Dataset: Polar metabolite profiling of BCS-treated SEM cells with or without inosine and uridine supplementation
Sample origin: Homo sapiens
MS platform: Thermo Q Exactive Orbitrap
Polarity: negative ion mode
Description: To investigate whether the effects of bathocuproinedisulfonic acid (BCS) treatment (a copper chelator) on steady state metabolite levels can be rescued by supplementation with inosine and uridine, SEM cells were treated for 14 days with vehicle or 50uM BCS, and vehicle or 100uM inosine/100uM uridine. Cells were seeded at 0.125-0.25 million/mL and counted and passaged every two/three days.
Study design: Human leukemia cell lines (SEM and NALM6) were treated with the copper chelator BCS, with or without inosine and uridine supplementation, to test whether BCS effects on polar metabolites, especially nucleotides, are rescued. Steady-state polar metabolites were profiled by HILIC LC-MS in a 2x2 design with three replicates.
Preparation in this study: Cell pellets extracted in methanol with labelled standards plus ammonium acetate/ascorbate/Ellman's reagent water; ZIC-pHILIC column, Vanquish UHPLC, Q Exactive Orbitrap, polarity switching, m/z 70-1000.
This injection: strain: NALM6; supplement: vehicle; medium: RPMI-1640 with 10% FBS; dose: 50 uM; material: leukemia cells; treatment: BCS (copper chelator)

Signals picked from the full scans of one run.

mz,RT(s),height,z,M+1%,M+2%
154.997,147,2.2e5,-,-,-
746.515,147,2.2e5,-,-,-
232.024,147,1.9e5,-,-,-
71.890,147,1.5e5,-,-,-
519.069,148,9.5e5,1,37,-
623.981,148,7.1e5,-,-,-
192.068,148,5.7e5,-,-,-
94.226,148,3.2e5,-,-,-
185.083,148,3.1e5,-,-,-
471.032,148,2.9e5,-,-,-
143.981,148,2.9e5,-,-,-
461.041,148,2.4e5,-,-,-
166.071,148,2.1e5,-,-,-
699.500,148,2.1e5,-,-,-
244.156,148,2.1e5,-,-,-
278.032,148,1.7e5,-,-,-
155.073,148,1.4e5,-,-,-
834.588,148,1.2e5,-,-,-
187.062,149,2.9e5,-,-,-
199.008,149,2.5e5,-,-,-
197.083,149,1.8e5,-,-,-
872.603,149,1.7e5,-,-,-
811.536,149,1.5e5,-,-,-
140.037,149,1.5e5,-,-,-
236.039,149,1.5e5,-,-,-
762.514,149,1.3e5,-,-,-
171.067,150,2.7e5,-,-,-
724.525,150,2.1e5,-,-,-
187.098,150,1.6e5,-,-,-
98.967,150,1.5e5,-,-,-
278.983,150,1.5e5,-,-,-
423.232,151,3.6e5,-,-,-
137.026,151,3.4e5,-,-,-
763.208,151,2.6e5,-,-,-
241.036,151,1.5e5,-,-,-
94.336,151,1.5e5,-,-,-
156.997,151,1.3e5,-,-,-
85.174,151,1.2e5,-,-,-
106.042,152,7.7e5,-,-,-
485.992,152,4.7e5,-,-,-
153.993,152,3.9e5,-,-,-
211.098,152,3.8e5,-,-,-
94.226,152,3.7e5,-,-,-
226.009,152,3.2e5,-,-,-
228.023,152,3.1e5,-,-,-
241.120,152,2.4e5,-,-,-
242.020,152,2.0e5,-,-,-
834.987,152,1.9e5,-,-,-
83.025,152,1.8e5,-,-,-
112.987,152,1.8e5,-,-,-
288.016,152,1.5e5,-,-,-
125.062,152,1.4e5,-,-,-
381.981,153,1.5e6,1,15,-
260.028,153,1.3e6,-,-,-
350.015,153,3.3e5,-,-,-
364.061,153,3.0e5,-,-,-
71.890,153,3.0e5,-,-,-
482.756,153,2.6e5,-,-,-
750.195,153,2.3e5,-,-,-
154.997,153,2.1e5,-,-,-
226.110,153,1.5e5,-,-,-
138.003,153,1.3e5,-,-,-
225.928,153,1.2e5,-,-,-
83.014,153,1.1e5,-,-,-
182.988,155,4.7e5,-,-,-
805.988,155,2.9e5,-,-,-
110.026,155,2.7e5,-,-,-
321.001,155,2.3e5,-,-,-
177.032,155,2.2e5,-,-,-
327.180,155,1.8e5,-,-,-
93.035,155,1.6e5,-,-,-
227.998,155,1.5e5,-,-,-
190.055,156,7.9e5,-,-,-
178.052,156,3.4e5,-,-,-
101.061,156,2.9e5,-,-,-
549.959,156,2.4e5,-,-,-
143.073,156,2.3e5,-,-,-
415.008,156,1.5e5,-,-,-
786.533,156,1.5e5,-,-,-
156.002,156,1.4e5,-,-,-
123.058,156,1.1e5,-,-,-
734.009,157,5.6e5,-,-,-
157.052,157,1.7e5,-,-,-
334.002,157,1.7e5,-,-,-
221.155,157,1.5e5,-,-,-
615.025,157,1.5e5,-,-,-
413.942,158,3.4e5,-,-,-
649.987,158,3.0e5,-,-,-
71.890,158,2.3e5,-,-,-
259.012,158,1.3e5,-,-,-
186.115,159,1.1e6,-,-,-
136.995,159,3.4e5,-,-,-
223.986,159,2.4e5,-,-,-
147.058,159,2.4e5,-,-,-
193.053,159,1.8e5,-,-,-
229.036,159,1.7e5,-,-,-
184.992,159,1.3e5,-,-,-
277.991,159,1.3e5,-,-,-
170.003,160,5.5e5,-,-,-
115.041,160,4.0e5,-,-,-
229.145,160,2.8e5,-,-,-
172.000,160,2.4e5,-,-,-
244.046,160,2.3e5,-,-,-
745.561,160,2.0e5,-,-,-
131.073,160,1.8e5,-,-,-
129.032,160,1.5e5,-,-,-
181.993,162,3.2e5,-,-,-
735.012,163,2.4e5,-,-,-
371.059,163,1.7e5,-,-,-
179.992,163,1.3e5,-,-,-
158.083,163,1.3e5,-,-,-
397.947,164,1.0e6,-,-,-
446.971,164,7.5e5,1,24,-
91.022,164,7.1e5,-,-,-
150.003,164,5.0e5,-,-,-
161.991,164,4.4e5,-,-,-
134.049,164,3.7e5,-,-,-
115.005,164,1.9e5,-,-,-
220.019,164,1.3e5,-,-,-
366.970,165,1.9e6,-,-,-
121.031,165,1.7e6,-,-,-
176.040,165,3.7e5,-,-,-
204.052,165,1.8e5,-,-,-
224.978,165,1.4e5,-,-,-
114.021,165,1.3e5,-,-,-
152.037,166,1.6e5,-,-,-
229.164,166,1.2e5,-,-,-
140.037,166,1.0e5,-,-,-
353.049,167,1.7e6,1,24,-
147.021,167,6.9e5,-,-,-
122.008,167,3.2e5,-,-,-
145.088,167,1.7e5,-,-,-
135.031,168,1.1e6,-,-,-
144.031,168,4.4e5,-,-,-
151.965,170,6.9e5,-,-,-
150.991,170,4.3e5,-,-,-
106.996,170,2.8e5,-,-,-
84.009,170,2.3e5,-,-,-
828.578,170,2.2e5,-,-,-
113.026,170,2.1e5,-,-,-
834.532,170,1.6e5,-,-,-
368.966,170,1.5e5,-,-,-
214.986,170,1.2e5,-,-,-
83.014,171,1.3e6,-,-,-
111.010,171,4.4e5,-,-,-
872.603,171,2.1e5,-,-,-
96.960,171,1.4e5,-,-,-
422.763,171,1.1e5,-,-,-
152.973,172,1.0e6,-,-,-
145.016,172,2.1e5,-,-,-
163.078,172,1.3e5,-,-,-
260.923,173,4.5e5,-,-,-
80.980,173,2.3e5,-,-,-
378.987,174,1.0e6,-,-,-
170.011,174,7.6e5,-,-,-
127.005,174,2.5e5,-,-,-
431.932,174,2.1e5,-,-,-
340.954,175,1.1e6,-,-,-
426.913,175,1.0e6,-,-,-
139.990,175,8.8e5,-,-,-
172.099,175,2.6e5,-,-,-
854.887,177,1.7e6,1,42,37
229.955,177,8.2e5,-,-,-
448.919,177,4.5e5,-,-,-
106.737,178,5.2e5,-,-,-
99.009,178,4.5e5,-,-,-
200.998,178,4.3e5,-,-,-
426.707,178,3.9e5,-,-,-
137.037,178,3.0e5,-,-,-
230.963,178,2.7e5,-,-,-
170.981,178,2.7e5,-,-,-
275.987,178,2.7e5,-,-,-
124.013,178,2.7e5,-,-,-
381.970,179,1.8e6,-,-,-
302.967,179,4.8e5,-,-,-
290.957,179,4.6e5,-,-,-
194.012,179,4.2e5,-,-,-
293.953,179,3.8e5,-,-,-
126.987,179,3.1e5,-,-,-
430.927,180,1.8e6,-,-,-
721.159,180,1.2e6,-,-,-
141.956,180,5.7e5,-,-,-
294.960,181,1.8e6,-,-,-
274.985,181,1.5e6,-,-,-
367.971,181,8.5e5,-,-,-
155.990,181,4.4e5,-,-,-
826.910,181,4.0e5,-,-,-
261.958,182,1.3e6,-,-,-
106.997,183,1.7e6,-,-,-
231.955,185,6.8e5,-,-,-
293.968,186,1.8e6,-,-,-
152.984,186,1.2e6,-,-,-
707.143,186,8.6e5,-,-,-
92.014,186,7.3e5,-,-,-
416.947,187,1.1e6,-,-,-
306.967,188,1.8e6,-,-,-
87.996,188,1.6e6,-,-,-
218.104,188,1.5e6,-,-,-
230.947,188,1.5e6,-,-,-
199.992,188,1.2e6,-,-,-
95.014,188,6.1e5,-,-,-
215.988,188,6.0e5,-,-,-
84.975,189,9.1e5,-,-,-
156.997,189,8.5e5,-,-,-
138.943,190,7.7e5,-,-,-
80.980,190,6.6e5,-,-,-
246.985,191,1.2e6,-,-,-
234.985,193,1.4e6,-,-,-
185.961,194,1.2e6,-,-,-
176.985,195,1.4e6,-,-,-
394.908,195,1.4e6,-,-,-
153.008,196,1.0e6,-,-,-
261.990,197,1.5e6,-,-,-
310.977,199,1.2e6,-,-,-
198.987,201,1.4e6,-,-,-
98.992,201,1.2e6,-,-,-
175.976,201,1.0e6,-,-,-
151.995,201,1.0e6,-,-,-
152.986,202,1.5e6,-,-,-
167.989,203,1.5e6,-,-,-
273.969,204,1.6e6,-,-,-
241.974,204,1.3e6,-,-,-
109.984,204,1.1e6,-,-,-
200.984,205,1.6e6,-,-,-
89.024,205,1.1e6,-,-,-
88.106,206,1.8e6,-,-,-
76.748,206,1.0e6,-,-,-
416.947,208,1.4e6,-,-,-
135.031,208,1.1e6,-,-,-
242.013,209,1.3e6,-,-,-
138.944,210,1.7e6,-,-,-
205.992,212,1.3e6,-,-,-
108.004,213,1.7e6,-,-,-
202.014,213,1.5e6,-,-,-
157.012,216,1.2e6,-,-,-
139.031,220,1.3e6,-,-,-
147.016,221,1.4e6,-,-,-
109.985,225,1.4e6,-,-,-
201.997,226,1.9e6,-,-,-
229.999,227,1.8e6,-,-,-
178.988,227,1.3e6,-,-,-
176.985,228,1.8e6,-,-,-
138.943,231,1.7e6,-,-,-
98.992,231,1.1e6,-,-,-
126.987,232,1.7e6,-,-,-
199.992,234,1.5e6,-,-,-
139.031,235,1.2e6,-,-,-
215.988,236,1.8e6,-,-,-
198.015,237,1.1e6,-,-,-
164.073,240,1.8e6,-,-,-
198.987,240,1.8e6,-,-,-
78.906,242,1.4e6,-,-,-
306.842,244,1.6e6,-,-,-
197.007,248,1.5e6,-,-,-
202.014,249,1.9e6,-,-,-
205.992,249,1.7e6,-,-,-
205.983,250,1.9e6,-,-,-
129.021,251,1.6e6,-,-,-
156.960,251,1.3e6,-,-,-
307.129,256,1.7e6,-,-,-
170.993,258,1.8e6,-,-,-
138.944,260,1.8e6,-,-,-
88.218,260,1.8e6,-,-,-
126.969,264,1.6e6,-,-,-
310.977,265,1.8e6,-,-,-
141.986,266,1.8e6,-,-,-
76.748,268,1.4e6,-,-,-
98.993,270,1.5e6,-,-,-
199.992,271,1.7e6,-,-,-
197.738,272,1.9e6,-,-,-
148.995,274,1.2e6,-,-,-
309.993,276,1.8e6,-,-,-
261.989,278,1.5e6,-,-,-
126.970,278,1.5e6,-,-,-
138.944,278,1.3e6,-,-,-
286.971,278,1.2e6,-,-,-
198.987,280,1.3e6,-,-,-
215.988,281,1.4e6,-,-,-
200.984,281,1.2e6,-,-,-
218.991,282,1.2e6,-,-,-
198.015,283,1.2e6,-,-,-
94.981,287,1.4e6,-,-,-
228.951,287,1.2e6,-,-,-
410.959,287,1.1e6,-,-,-
138.003,289,1.8e6,-,-,-
625.951,289,1.5e6,-,-,-
101.025,289,1.5e6,-,-,-
245.971,289,1.4e6,-,-,-
258.023,289,1.1e6,-,-,-
98.994,289,5.3e5,-,-,-
707.144,290,9.1e5,-,-,-
292.965,290,9.0e5,-,-,-
194.012,290,8.6e5,-,-,-
214.996,291,9.5e5,-,-,-
71.014,291,6.4e5,-,-,-
258.003,294,1.6e6,-,-,-
138.994,294,1.1e6,-,-,-
153.990,295,1.4e6,-,-,-
260.969,295,1.1e6,-,-,-
721.159,295,1.1e6,-,-,-
117.021,295,6.9e5,-,-,-
311.168,297,1.3e6,-,-,-
175.983,297,1.1e6,-,-,-
353.974,297,1.1e6,-,-,-
272.002,297,9.9e5,-,-,-
148.045,298,1.1e6,-,-,-
394.915,299,1.7e6,-,-,-
395.022,299,1.2e6,-,-,-
164.019,299,7.4e5,-,-,-
294.993,299,7.2e5,-,-,-
154.983,299,6.1e5,-,-,-
203.083,302,1.5e6,-,-,-
822.913,303,9.2e5,-,-,-
261.990,303,7.2e5,-,-,-
258.008,304,1.5e6,-,-,-
395.015,304,1.4e6,-,-,-
154.059,304,7.7e5,-,-,-
243.985,304,6.4e5,-,-,-
277.990,305,1.1e6,-,-,-
139.024,305,1.0e6,-,-,-
395.022,308,1.1e6,-,-,-
306.962,308,7.8e5,-,-,-
262.983,308,6.8e5,-,-,-
257.955,309,1.2e6,-,-,-
257.866,309,7.2e5,-,-,-
162.003,310,1.9e6,-,-,-
153.990,310,1.1e6,-,-,-
152.986,311,1.6e6,-,-,-
106.997,311,1.5e6,-,-,-
307.004,311,1.3e6,-,-,-
273.969,311,6.8e5,-,-,-
98.994,311,5.6e5,-,-,-
139.031,311,3.9e5,-,-,-
202.988,312,7.6e5,-,-,-
257.959,313,1.2e6,-,-,-
258.007,313,1.0e6,-,-,-
258.024,313,6.1e5,-,-,-
395.015,314,1.1e6,-,-,-
259.963,314,6.3e5,-,-,-
178.988,314,6.1e5,-,-,-
306.842,314,4.5e5,-,-,-
394.908,316,9.7e5,-,-,-
822.912,316,9.0e5,-,-,-
235.978,316,8.3e5,-,-,-
112.988,316,8.3e5,-,-,-
243.990,316,6.4e5,-,-,-
593.982,318,1.4e6,-,-,-
151.995,318,5.1e5,-,-,-
76.748,318,4.6e5,-,-,-
169.997,319,7.3e5,-,-,-
106.997,320,1.6e6,-,-,-
307.000,320,8.1e5,-,-,-
399.960,320,5.6e5,-,-,-
283.264,320,4.8e5,-,-,-
88.218,320,3.7e5,-,-,-
159.031,321,1.1e6,-,-,-
152.993,321,7.2e5,-,-,-
596.976,321,6.7e5,-,-,-
339.200,321,6.5e5,-,-,-
206.991,321,6.0e5,-,-,-
141.021,323,1.6e6,-,-,-
758.969,323,1.4e6,-,-,-
707.143,323,7.8e5,-,-,-
88.108,323,7.7e5,-,-,-
178.993,323,5.1e5,-,-,-
297.153,324,3.7e5,-,-,-
307.004,325,1.2e6,-,-,-
234.985,325,7.9e5,-,-,-
233.977,325,6.8e5,-,-,-
395.167,326,1.9e6,-,-,-
584.977,326,9.7e5,-,-,-
395.029,326,8.6e5,-,-,-
108.004,326,5.8e5,-,-,-
155.977,326,4.7e5,-,-,-
416.947,327,1.8e6,-,-,-
395.045,327,1.1e6,-,-,-
394.892,327,8.3e5,-,-,-
98.994,327,4.5e5,-,-,-
310.977,327,4.3e5,-,-,-
306.967,328,1.4e6,-,-,-
141.021,328,1.4e6,-,-,-
395.182,328,1.3e6,-,-,-
377.053,329,1.7e6,-,-,-
198.015,329,5.4e5,-,-,-
205.975,329,5.3e5,-,-,-
123.010,329,4.1e5,-,-,-
138.969,329,3.2e5,-,-,-
394.763,332,1.7e6,-,-,-
790.865,332,1.2e6,-,-,-
94.996,332,9.3e5,-,-,-
76.748,332,3.7e5,-,-,-
154.997,333,1.0e6,-,-,-
338.958,333,7.6e5,-,-,-
759.973,333,6.6e5,-,-,-
208.987,333,5.0e5,-,-,-
200.998,333,4.3e5,-,-,-
258.090,334,1.4e6,-,-,-
814.921,334,1.1e6,-,-,-
281.051,334,6.7e5,-,-,-
214.996,334,4.8e5,-,-,-
